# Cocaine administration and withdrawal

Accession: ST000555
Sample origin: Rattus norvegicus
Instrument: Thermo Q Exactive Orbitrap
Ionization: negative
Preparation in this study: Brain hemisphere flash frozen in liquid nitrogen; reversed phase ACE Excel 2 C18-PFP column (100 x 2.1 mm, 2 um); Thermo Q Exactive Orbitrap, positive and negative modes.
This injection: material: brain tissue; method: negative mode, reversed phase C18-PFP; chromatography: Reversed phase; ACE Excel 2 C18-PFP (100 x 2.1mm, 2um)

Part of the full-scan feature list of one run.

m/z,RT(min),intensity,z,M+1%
681.2,5.48,3.1e4,-,-
810.8,5.49,3.7e4,1,36
429.2,5.49,2.8e4,-,-
673.8,5.49,2.5e4,-,-
689.4,5.49,2.5e4,-,-
850.3,5.49,2.2e4,-,-
87.1,5.49,2.1e4,-,-
335.3,5.49,2.0e4,-,-
674.8,5.49,1.8e4,-,-
151.2,5.49,1.6e4,-,-
683.9,5.49,1.5e4,-,-
169.1,5.49,9.4e3,-,-
771.8,5.49,8.1e3,-,-
359.4,5.50,2.3e4,-,-
691.5,5.50,2.2e4,-,-
199.1,5.50,2.1e4,-,-
716.6,5.50,2.1e4,-,-
299.3,5.50,2.0e4,-,-
916.4,5.50,2.0e4,-,-
409.4,5.50,1.9e4,-,-
383.4,5.50,1.4e4,-,-
922.6,5.50,1.4e4,-,-
974.5,5.50,1.1e4,-,-
677.0,5.50,9.2e3,-,-
512.5,5.50,7.1e3,-,-
592.6,5.50,5.8e3,-,-
855.4,5.50,2.5e4,-,-
980.9,5.50,2.4e4,-,-
728.7,5.50,2.0e4,-,-
291.3,5.50,2.0e4,-,-
278.7,5.50,1.8e4,-,-
880.6,5.50,1.6e4,-,-
581.0,5.50,1.2e4,-,-
839.2,5.50,1.2e4,-,-
988.8,5.50,9.9e3,-,-
482.7,5.50,9.2e3,-,-
960.8,5.50,9.2e3,1,96
837.5,5.50,9.1e3,-,-
732.6,5.50,8.1e3,-,-
781.7,5.50,8.0e3,-,-
423.2,5.50,8.0e3,-,-
574.8,5.50,8.0e3,-,-
724.5,5.50,6.4e3,-,-
863.4,5.51,2.3e4,-,-
826.6,5.51,2.3e4,-,-
915.4,5.51,1.8e4,-,-
555.6,5.51,1.6e4,-,-
926.1,5.51,1.3e4,-,-
968.4,5.51,1.2e4,-,-
853.6,5.51,1.0e4,-,-
510.3,5.51,8.5e3,-,-
980.0,5.51,8.2e3,-,-
221.2,5.51,7.1e3,-,-
577.1,5.52,1.8e4,-,-
931.3,5.52,1.6e4,-,-
984.6,5.52,1.2e4,-,-
328.8,5.52,9.9e3,-,-
993.1,5.52,8.7e3,-,-
315.9,5.52,7.7e3,-,-
585.3,5.52,7.0e3,-,-
515.2,5.52,6.8e3,-,-
630.8,5.52,2.1e4,-,-
690.7,5.52,1.7e4,-,-
883.0,5.52,1.6e4,-,-
251.2,5.52,1.5e4,-,-
671.7,5.52,1.3e4,-,-
866.0,5.52,1.1e4,-,-
626.7,5.52,8.1e3,-,-
376.6,5.52,7.3e3,-,-
520.4,5.52,5.9e3,-,-
533.4,5.53,2.1e4,-,-
872.4,5.53,2.1e4,-,-
796.8,5.53,1.9e4,-,-
254.4,5.53,1.8e4,-,-
602.9,5.53,1.8e4,-,-
349.3,5.53,1.3e4,-,-
912.0,5.53,1.3e4,-,-
679.3,5.53,1.2e4,-,-
958.7,5.53,1.1e4,-,-
866.3,5.53,1.0e4,-,-
771.0,5.53,9.2e3,-,-
752.8,5.53,9.0e3,-,-
757.6,5.53,8.5e3,-,-
628.6,5.53,7.7e3,-,-
904.3,5.54,2.2e4,-,-
683.3,5.54,1.8e4,-,-
914.4,5.54,1.7e4,-,-
848.4,5.54,1.7e4,-,-
435.4,5.54,1.6e4,-,-
353.8,5.54,1.3e4,-,-
113.0,5.54,1.2e4,-,-
995.9,5.54,1.1e4,-,-
101.0,5.54,1.0e4,-,-
326.3,5.54,9.8e3,-,-
460.4,5.54,9.6e3,-,-
368.4,5.54,9.0e3,-,-
766.9,5.54,7.2e3,-,-
389.3,5.54,6.8e3,-,-
406.4,5.54,6.3e3,-,-
495.4,5.54,6.1e3,-,-
243.2,5.54,5.9e3,-,-
887.4,5.54,2.8e4,-,-
891.1,5.54,2.4e4,-,-
836.6,5.54,2.0e4,-,-
728.5,5.54,1.9e4,-,-
372.3,5.54,1.8e4,-,-
869.2,5.54,1.6e4,-,-
670.6,5.54,1.6e4,-,-
371.3,5.54,1.2e4,-,-
658.3,5.54,1.2e4,-,-
712.5,5.54,1.1e4,-,-
785.1,5.54,8.3e3,-,-
627.9,5.54,8.1e3,-,-
941.5,5.54,7.8e3,-,-
860.9,5.55,3.7e4,-,-
382.0,5.55,3.4e4,-,-
692.5,5.55,2.7e4,-,-
651.5,5.55,2.2e4,-,-
325.3,5.55,2.2e4,-,-
886.6,5.55,1.8e4,-,-
397.1,5.55,1.6e4,-,-
939.5,5.55,1.3e4,-,-
563.6,5.55,1.2e4,-,-
992.5,5.55,1.1e4,-,-
921.6,5.55,1.0e4,-,-
627.4,5.55,9.9e3,-,-
934.4,5.55,9.5e3,-,-
795.6,5.55,9.3e3,-,-
856.1,5.55,9.1e3,-,-
972.9,5.55,8.0e3,-,-
748.5,5.55,7.9e3,-,-
865.4,5.55,7.3e3,-,-
524.5,5.55,6.7e3,-,-
461.4,5.55,6.1e3,-,-
902.3,5.56,3.4e4,-,-
916.0,5.56,2.4e4,-,-
690.6,5.56,2.3e4,-,-
900.3,5.56,1.8e4,-,-
810.5,5.56,1.5e4,-,-
555.5,5.56,1.2e4,-,-
796.3,5.56,1.1e4,-,-
994.2,5.56,7.8e3,-,-
521.8,5.56,6.5e3,-,-
849.3,5.56,2.8e4,-,-
774.6,5.56,1.8e4,-,-
792.5,5.56,1.5e4,-,-
846.6,5.56,1.4e4,-,-
985.0,5.56,1.3e4,1,90
709.3,5.56,1.2e4,-,-
669.6,5.56,8.2e3,-,-
918.2,5.56,6.8e3,-,-
821.2,5.56,6.7e3,-,-
385.2,5.56,6.1e3,-,-
565.9,5.56,5.9e3,-,-
817.8,5.57,2.0e4,-,-
913.2,5.57,1.9e4,-,-
959.1,5.57,1.5e4,-,-
951.4,5.57,1.3e4,-,-
599.5,5.57,1.1e4,-,-
667.7,5.57,1.0e4,-,-
397.5,5.57,1.0e4,-,-
854.9,5.57,8.6e3,-,-
438.5,5.57,8.2e3,-,-
841.4,5.57,6.4e3,-,-
655.2,5.57,6.2e3,-,-
999.5,5.57,6.1e3,-,-
582.0,5.57,3.1e4,-,-
394.5,5.57,3.0e4,-,-
584.2,5.57,2.6e4,-,-
433.3,5.57,2.4e4,-,-
173.0,5.57,1.9e4,-,-
826.1,5.57,1.8e4,-,-
765.6,5.57,1.8e4,-,-
348.3,5.57,1.6e4,-,-
968.8,5.57,1.3e4,-,-
219.2,5.57,1.3e4,-,-
840.0,5.57,1.2e4,-,-
428.4,5.57,1.1e4,-,-
762.9,5.57,1.1e4,-,-
605.3,5.57,1.1e4,-,-
631.5,5.57,1.0e4,-,-
710.4,5.57,1.0e4,-,-
948.3,5.57,9.9e3,-,-
962.3,5.57,8.3e3,-,-
507.7,5.57,6.4e3,-,-
152.1,5.57,6.2e3,-,-
664.5,5.58,3.9e4,1,36
861.4,5.58,3.8e4,-,-
714.5,5.58,3.2e4,-,-
883.9,5.58,3.1e4,1,78
953.3,5.58,2.9e4,1,85
952.2,5.58,2.7e4,-,-
402.5,5.58,2.4e4,-,-
479.4,5.58,2.2e4,-,-
534.3,5.58,2.2e4,-,-
657.8,5.58,2.2e4,-,-
938.3,5.58,2.2e4,-,-
407.6,5.58,2.1e4,-,-
958.3,5.58,2.1e4,1,79
976.4,5.58,2.1e4,-,-
